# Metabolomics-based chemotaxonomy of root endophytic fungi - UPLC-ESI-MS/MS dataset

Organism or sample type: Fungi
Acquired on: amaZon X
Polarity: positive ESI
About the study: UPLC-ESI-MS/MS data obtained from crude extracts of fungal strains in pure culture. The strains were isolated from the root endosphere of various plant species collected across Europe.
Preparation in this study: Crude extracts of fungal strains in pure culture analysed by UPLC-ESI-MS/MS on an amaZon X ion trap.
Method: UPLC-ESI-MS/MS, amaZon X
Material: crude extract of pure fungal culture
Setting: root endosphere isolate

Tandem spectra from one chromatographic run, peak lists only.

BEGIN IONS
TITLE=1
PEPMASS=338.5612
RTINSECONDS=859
109.128 6
121.123 5
123.102 6
125.151 4
128.166 4
135.172 11
139.102 3
149.142 10
163.168 9
177.194 6
184.200 4
191.164 5
193.166 4
198.146 4
205.174 5
207.183 4
221.193 5
226.238 3
233.210 4
240.270 5
247.207 5
254.205 7
268.218 5
282.263 4
303.281 100
304.277 23
321.252 95
322.249 19
END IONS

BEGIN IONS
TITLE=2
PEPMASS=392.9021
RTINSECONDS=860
149.006 100
150.020 8
166.970 14
171.098 6
173.948 9
177.130 10
184.002 9
195.099 11
198.042 11
223.074 6
235.086 6
251.122 6
259.914 6
260.319 7
260.766 15
267.153 19
268.143 75
269.182 18
279.068 47
281.144 11
282.091 11
289.140 9
296.087 6
307.123 8
321.194 13
373.266 9
375.243 7
376.212 13
END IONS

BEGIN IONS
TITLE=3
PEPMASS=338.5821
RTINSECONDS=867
107.088 4
121.046 4
123.109 9
125.034 4
135.129 12
139.133 4
142.158 5
149.087 11
163.107 7
165.159 5
167.084 5
177.171 9
179.152 4
181.111 6
191.146 7
205.157 7
212.181 4
219.194 7
221.214 4
226.163 4
233.135 6
240.254 7
254.273 11
268.252 10
303.280 90
304.230 24
321.270 100
322.284 27
END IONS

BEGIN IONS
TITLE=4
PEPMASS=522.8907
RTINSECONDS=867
209.117 5
270.339 99
271.291 21
296.276 8
298.303 100
299.352 12
331.179 5
361.961 4
379.240 4
393.235 3
407.116 4
462.428 3
477.314 4
493.303 5
504.366 3
END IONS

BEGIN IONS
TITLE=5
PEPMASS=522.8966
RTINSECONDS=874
208.188 7
255.051 8
256.120 5
270.300 80
271.337 14
297.149 16
298.322 100
299.343 15
321.197 9
322.237 9
323.059 5
349.156 8
351.180 8
365.092 5
367.161 5
395.139 5
405.326 5
407.277 6
449.267 5
453.223 7
464.325 5
465.330 25
477.321 17
479.244 13
504.390 8
505.483 6
506.538 5
507.336 6
END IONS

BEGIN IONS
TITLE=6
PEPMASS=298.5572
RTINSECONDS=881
158.049 10
182.052 15
182.991 100
222.127 7
228.866 93
240.142 9
263.330 11
268.334 43
270.240 40
280.115 64
282.021 16
END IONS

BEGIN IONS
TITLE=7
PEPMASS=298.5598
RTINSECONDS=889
113.116 24
152.085 19
179.116 52
180.022 33
214.178 53
252.772 20
253.150 12
254.241 27
256.178 34
268.240 100
278.272 38
279.079 4
280.022 38
282.340 40
296.834 17
END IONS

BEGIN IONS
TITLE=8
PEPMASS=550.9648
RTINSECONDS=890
283.205 4
296.292 6
298.332 100
299.327 21
361.177 4
378.187 3
393.085 5
415.361 3
465.152 3
506.317 4
533.002 5
533.388 4
534.985 10
535.355 59
549.397 3
END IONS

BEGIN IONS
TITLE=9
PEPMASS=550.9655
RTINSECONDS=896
199.053 3
296.307 4
298.312 100
299.297 25
311.162 3
343.146 3
393.119 5
425.313 4
428.366 3
463.207 4
465.264 4
466.272 4
503.168 6
504.393 8
505.117 8
505.370 4
523.298 3
531.452 5
532.377 5
533.236 6
534.350 5
535.373 10
END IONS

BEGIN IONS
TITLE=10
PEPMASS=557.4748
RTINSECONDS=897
213.038 20
271.114 16
283.254 25
299.224 20
360.179 24
368.116 17
371.176 100
385.172 16
387.001 22
389.118 22
402.335 25
469.161 17
478.382 15
482.835 17
483.402 21
485.372 25
496.293 20
500.419 15
511.332 22
522.357 28
525.251 18
526.215 21
538.517 21
539.372 96
540.211 31
540.430 46
541.366 20
555.483 63
END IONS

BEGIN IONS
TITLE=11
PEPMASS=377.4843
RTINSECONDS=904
119.155 5
128.104 6
129.052 9
135.100 5
142.100 8
145.074 6
155.083 7
157.108 58
159.116 89
160.097 6
161.073 6
171.086 100
172.112 15
183.108 14
185.104 20
195.064 10
197.076 48
199.068 12
205.194 6
209.079 12
211.057 8
237.090 9
239.139 7
251.173 17
253.138 38
254.124 8
293.152 18
307.147 6
END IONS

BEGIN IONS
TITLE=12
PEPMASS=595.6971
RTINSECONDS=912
213.070 3
255.090 34
256.112 5
271.109 18
313.147 100
314.184 13
315.178 3
509.261 4
578.202 4
END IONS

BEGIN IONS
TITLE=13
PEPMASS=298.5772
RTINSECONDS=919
120.084 100
167.110 10
180.051 27
226.116 87
235.178 80
239.146 35
252.271 77
270.241 76
279.138 3
END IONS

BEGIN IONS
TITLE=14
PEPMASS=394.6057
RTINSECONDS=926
134.114 100
135.071 12
251.164 4
268.122 7
281.152 4
282.206 4
283.151 3
322.240 35
323.213 48
324.226 9
END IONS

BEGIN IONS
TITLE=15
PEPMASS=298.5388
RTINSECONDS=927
185.954 4
199.928 17
243.116 59
250.771 6
253.209 24
254.303 13
268.134 100
END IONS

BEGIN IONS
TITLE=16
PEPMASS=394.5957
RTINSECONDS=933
134.094 100
135.101 12
251.127 4
267.290 6
268.139 19
269.160 10
282.214 6
308.261 4
322.260 26
323.211 39
324.195 7
336.233 12
337.263 6
377.231 3
END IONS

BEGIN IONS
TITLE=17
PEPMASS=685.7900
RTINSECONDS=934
210.053 16
250.147 18
288.115 21
295.210 29
391.241 25
403.084 16
404.241 16
429.201 32
511.178 17
537.305 21
599.297 27
615.384 40
615.612 16
616.467 40
640.315 64
652.211 20
664.867 36
665.386 17
668.116 24
668.555 16
676.921 39
677.812 16
678.448 49
680.392 67
680.994 22
681.517 50
682.431 24
683.399 100
END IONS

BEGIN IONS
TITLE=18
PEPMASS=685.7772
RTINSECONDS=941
259.959 37
321.991 40
331.241 26
352.211 40
375.053 34
428.813 31
429.244 100
430.094 29
431.429 41
463.960 27
527.335 22
573.367 42
597.053 24
597.433 24
599.042 24
602.303 36
615.369 22
627.460 21
640.155 34
640.333 28
641.276 39
649.155 20
649.587 26
666.241 24
669.397 42
673.335 19
683.404 86
683.506 25
END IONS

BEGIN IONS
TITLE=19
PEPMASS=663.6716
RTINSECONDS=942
336.107 5
495.263 30
496.210 18
497.224 6
549.238 8
551.264 83
552.306 38
553.278 7
607.303 100
608.282 29
609.288 3
661.437 4
END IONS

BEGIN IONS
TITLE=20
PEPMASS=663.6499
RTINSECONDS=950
336.138 15
415.309 6
449.161 6
481.177 5
489.251 8
495.247 31
496.280 14
543.411 13
544.378 5
545.382 5
549.259 28
550.310 6
551.282 93
552.271 36
607.308 100
608.301 21
609.148 4
645.425 7
661.308 5
END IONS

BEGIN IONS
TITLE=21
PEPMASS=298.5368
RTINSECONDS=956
159.147 52
160.053 30
165.178 17
176.147 38
186.083 19
214.042 4
225.079 11
226.869 27
252.803 26
254.209 31
269.270 11
279.167 33
280.133 100
END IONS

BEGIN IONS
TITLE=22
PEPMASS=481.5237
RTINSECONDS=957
325.154 18
355.195 100
356.203 16
453.264 3
END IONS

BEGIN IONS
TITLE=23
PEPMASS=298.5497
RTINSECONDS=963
123.115 26
159.051 33
217.803 33
245.138 4
250.085 49
251.099 100
252.116 51
268.296 58
270.178 35
278.210 77
END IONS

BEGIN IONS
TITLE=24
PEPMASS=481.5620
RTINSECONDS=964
283.156 4
325.193 13
355.190 100
356.179 21
357.182 3
453.233 4
465.300 7
END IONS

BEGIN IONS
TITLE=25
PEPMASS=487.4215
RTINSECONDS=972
305.099 12
315.099 12
367.201 5
401.246 4
429.258 13
441.296 6
469.245 100
470.263 33
471.184 9
485.298 9
END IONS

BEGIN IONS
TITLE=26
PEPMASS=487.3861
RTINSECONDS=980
264.080 10
286.303 3
305.084 11
306.085 4
315.113 3
399.249 4
424.209 3
427.244 3
429.275 10
430.392 3
437.311 5
440.368 3
441.275 7
467.215 5
467.411 4
468.283 6
469.232 100
470.254 30
471.231 8
485.296 13
END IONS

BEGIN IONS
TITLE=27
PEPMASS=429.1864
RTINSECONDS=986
184.973 6
226.870 7
245.007 6
245.214 6
261.051 15
261.991 7
267.057 6
301.064 16
302.057 6
309.213 27
310.276 8
311.362 100
339.235 7
368.247 7
371.261 30
372.249 8
382.056 12
382.269 6
384.079 9
385.295 6
391.327 7
396.334 6
409.265 27
410.312 9
411.060 7
411.334 28
426.336 6
427.354 7
END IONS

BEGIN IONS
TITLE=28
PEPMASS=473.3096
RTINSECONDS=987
203.113 22
205.115 22
206.958 15
215.075 20
227.133 26
261.174 18
264.093 32
265.111 15
289.032 17
298.303 23
305.079 37
331.250 15
355.192 14
356.370 21
399.284 20
408.232 14
415.244 56
416.333 21
417.209 20
422.363 40
429.168 30
430.800 17
453.299 38
454.370 28
455.300 50
456.320 29
457.331 36
471.313 100
END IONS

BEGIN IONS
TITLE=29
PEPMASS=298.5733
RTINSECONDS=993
117.083 10
124.146 25
208.053 100
212.955 7
216.987 8
221.115 25
237.991 88
240.113 43
251.303 32
253.098 85
254.218 86
263.991 27
264.960 84
270.145 11
280.241 36
END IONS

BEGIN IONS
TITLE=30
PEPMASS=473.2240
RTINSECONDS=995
172.088 21
173.096 23
174.102 18
191.077 18
231.158 19
264.132 22
273.087 26
287.173 19
289.097 21
297.205 19
305.167 40
329.254 35
361.073 20
397.265 32
411.278 26
413.238 24
415.273 100
416.277 23
417.197 19
425.321 18
427.225 64
429.270 21
436.004 21
453.236 24
455.324 44
456.279 37
471.221 53
471.462 31
END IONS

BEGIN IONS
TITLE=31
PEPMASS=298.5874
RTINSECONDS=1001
198.990 59
213.239 13
215.178 31
268.175 100
270.233 81
280.142 13
END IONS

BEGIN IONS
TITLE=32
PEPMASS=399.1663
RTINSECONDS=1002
142.897 10
147.096 21
168.048 10
197.041 19
199.040 36
211.086 11
215.098 11
222.116 12
232.060 10
240.285 13
256.299 11
283.236 10
296.250 16
299.115 100
300.310 11
311.205 25
313.114 14
338.063 10
341.119 24
342.136 18
343.132 14
355.126 19
379.285 19
380.267 34
381.230 22
382.220 9
384.336 12
397.368 10
END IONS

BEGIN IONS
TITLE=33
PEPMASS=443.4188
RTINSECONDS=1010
173.019 17
188.045 16
210.928 16
261.094 100
271.225 14
275.075 21
290.153 14
291.270 16
297.110 15
309.300 16
311.292 27
315.087 32
323.228 23
337.898 16
363.256 22
382.234 20
383.172 21
385.192 77
397.079 30
397.301 17
398.147 21
399.114 24
423.336 21
424.263 15
425.314 53
426.288 16
427.059 18
427.258 22
END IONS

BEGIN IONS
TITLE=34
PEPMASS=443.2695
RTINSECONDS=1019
135.072 19
175.193 19
212.272 14
213.164 14
227.265 15
233.114 18
255.147 13
261.060 58
275.096 18
295.057 13
297.060 20
311.351 30
342.091 11
355.171 17
369.241 14
372.144 18
373.209 19
384.231 12
385.252 100
387.313 25
397.125 17
400.206 17
423.407 14
424.207 27
425.211 41
425.469 15
427.295 34
441.250 25
END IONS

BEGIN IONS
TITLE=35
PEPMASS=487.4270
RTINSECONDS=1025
163.107 5
264.109 13
283.321 4
305.128 16
315.264 3
429.222 17
431.236 6
437.448 6
438.271 3
441.192 7
445.352 5
468.210 4
469.222 100
470.278 28
471.229 11
471.454 3
485.364 10
END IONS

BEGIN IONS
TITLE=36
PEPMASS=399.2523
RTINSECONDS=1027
128.135 12
129.088 16
147.003 22
175.154 9
199.094 35
225.051 10
241.116 11
253.184 13
259.158 14
271.250 14
296.312 25
299.077 100
300.129 11
311.256 42
312.364 9
327.289 22
330.835 20
335.045 18
341.231 43
342.235 11
347.178 11
353.275 8
379.193 12
380.434 14
381.318 22
382.402 17
382.651 9
384.304 13
END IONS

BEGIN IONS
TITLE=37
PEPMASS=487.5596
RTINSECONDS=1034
245.119 4
264.181 3
305.034 10
354.207 3
407.265 3
412.210 4
417.245 4
429.308 12
430.499 3
437.336 4
441.272 8
468.222 4
469.246 100
470.267 35
471.201 6
485.309 6
END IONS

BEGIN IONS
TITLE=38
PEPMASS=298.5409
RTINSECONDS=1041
188.959 86
251.238 15
253.032 100
254.205 7
255.053 33
279.116 62
280.053 53
281.105 5
END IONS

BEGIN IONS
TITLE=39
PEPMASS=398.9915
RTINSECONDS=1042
130.134 47
131.127 25
147.132 20
157.024 18
159.030 26
199.098 57
211.069 17
213.134 13
240.192 15
246.108 13
257.272 16
270.961 20
271.294 15
296.339 22
299.066 89
310.286 19
311.303 56
325.075 21
338.255 19
341.322 100
342.160 14
343.185 13
353.130 17
354.161 16
379.146 22
380.189 24
382.243 25
384.331 31
END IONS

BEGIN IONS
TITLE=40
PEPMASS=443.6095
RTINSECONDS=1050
171.087 19
184.897 16
201.147 32
211.116 15
226.808 16
227.219 15
231.059 16
241.204 21
261.041 100
271.974 14
306.822 29
309.177 32
311.248 52
351.208 17
363.209 18
370.188 17
374.083 14
382.126 28
385.237 41
395.300 15
397.192 25
398.902 20
399.151 55
416.137 19
424.236 14
425.343 15
426.327 18
427.192 32
END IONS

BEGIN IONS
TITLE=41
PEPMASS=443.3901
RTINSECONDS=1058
175.078 32
226.890 30
244.054 46
247.979 41
249.160 31
259.030 35
260.818 26
261.115 99
283.162 36
286.055 28
301.095 29
306.797 100
311.265 35
357.124 29
367.297 46
374.199 39
383.307 32
385.330 86
397.183 65
399.215 74
403.241 28
422.764 29
423.299 55
424.328 57
425.122 31
425.304 56
426.243 30
441.399 55
END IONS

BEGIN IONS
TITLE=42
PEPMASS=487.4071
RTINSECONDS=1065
187.098 3
189.055 5
207.119 3
246.027 3
264.130 3
265.178 5
305.112 8
367.310 3
429.255 5
437.327 7
443.199 6
444.372 4
445.027 4
463.439 3
467.224 6
469.273 100
470.231 46
471.324 14
485.336 7
END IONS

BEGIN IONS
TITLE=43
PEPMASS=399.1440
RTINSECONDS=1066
171.082 29
199.002 100
217.064 22
229.046 22
241.043 35
256.931 25
269.305 24
296.251 66
299.089 85
299.209 32
311.245 27
315.043 31
327.186 24
337.044 22
353.145 25
353.400 25
370.801 31
373.336 21
373.950 22
374.951 26
375.198 30
375.867 35
376.239 27
376.763 29
379.355 50
380.267 44
382.262 49
397.334 25
END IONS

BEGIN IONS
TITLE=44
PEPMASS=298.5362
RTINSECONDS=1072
116.084 38
123.147 40
187.048 23
190.928 42
199.147 100
200.022 30
236.147 25
254.084 27
255.209 16
279.178 26
280.178 57
281.133 46
281.803 45
END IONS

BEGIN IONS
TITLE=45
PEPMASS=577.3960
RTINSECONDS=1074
259.236 9
265.234 14
276.220 12
313.153 5
393.212 7
447.247 5
485.168 5
496.734 6
530.953 6
531.187 8
532.106 11
533.460 5
537.028 5
546.445 6
547.348 9
552.456 5
555.868 5
557.478 6
558.025 6
558.427 34
559.264 10
559.523 9
560.187 5
560.491 9
567.991 5
571.303 5
575.305 100
575.593 6
END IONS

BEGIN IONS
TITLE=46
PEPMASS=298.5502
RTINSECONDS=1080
146.991 66
157.053 39
180.016 74
181.022 25
199.991 53
213.022 48
241.169 64
243.148 34
251.166 29
261.115 18
263.246 100
274.217 39
275.771 19
278.776 25
279.982 86
281.209 31
285.903 28
286.744 15
292.866 44
296.803 51
END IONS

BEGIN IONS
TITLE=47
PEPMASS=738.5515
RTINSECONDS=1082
259.236 14
276.246 32
277.282 13
300.276 8
396.354 4
421.127 6
538.509 8
556.543 3
558.512 100
559.526 25
560.498 16
574.479 5
576.450 29
577.423 6
719.339 7
END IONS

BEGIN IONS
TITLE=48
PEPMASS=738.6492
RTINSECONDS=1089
259.228 26
276.242 49
277.245 10
300.279 6
340.288 5
396.334 6
538.540 13
539.468 6
540.473 5
546.643 4
556.446 13
556.734 4
557.958 4
558.480 100
559.537 28
560.561 19
561.490 8
574.512 12
575.409 3
576.174 7
576.476 47
577.387 9
693.404 8
694.350 5
708.430 3
718.551 4
719.329 6
720.579 4
END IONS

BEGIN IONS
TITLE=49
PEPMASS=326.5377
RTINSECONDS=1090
109.053 4
125.928 4
184.182 5
186.195 100
187.197 24
209.053 4
213.085 4
224.010 5
226.740 4
238.147 6
238.835 5
244.845 5
250.959 6
254.116 5
255.272 6
267.272 4
273.958 4
281.206 4
285.241 4
302.959 3
303.836 5
308.183 11
309.044 9
310.141 7
316.116 6
323.678 3
END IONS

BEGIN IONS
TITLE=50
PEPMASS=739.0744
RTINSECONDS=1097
259.202 34
276.306 54
277.199 28
396.427 11
421.156 13
539.527 9
546.380 9
557.477 11
558.490 100
558.664 14
559.474 66
560.490 30
576.474 33
577.549 8
645.022 8
691.385 9
695.896 11
698.764 8
702.278 9
714.991 8
719.197 7
719.479 10
719.831 11
720.366 12
721.785 12
722.577 9
730.741 8
737.360 10
END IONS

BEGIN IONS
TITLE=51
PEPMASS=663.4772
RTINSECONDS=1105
336.164 13
337.176 4
363.683 3
449.245 7
495.211 14
496.210 8
499.347 4
543.322 100
544.327 33
545.167 6
545.391 3
549.301 8
550.274 6
551.225 28
552.227 18
559.429 4
564.604 6
583.193 4
595.998 3
607.266 42
608.154 3
608.340 4
615.480 3
615.841 4
616.523 5
622.397 3
646.256 3
647.213 3
END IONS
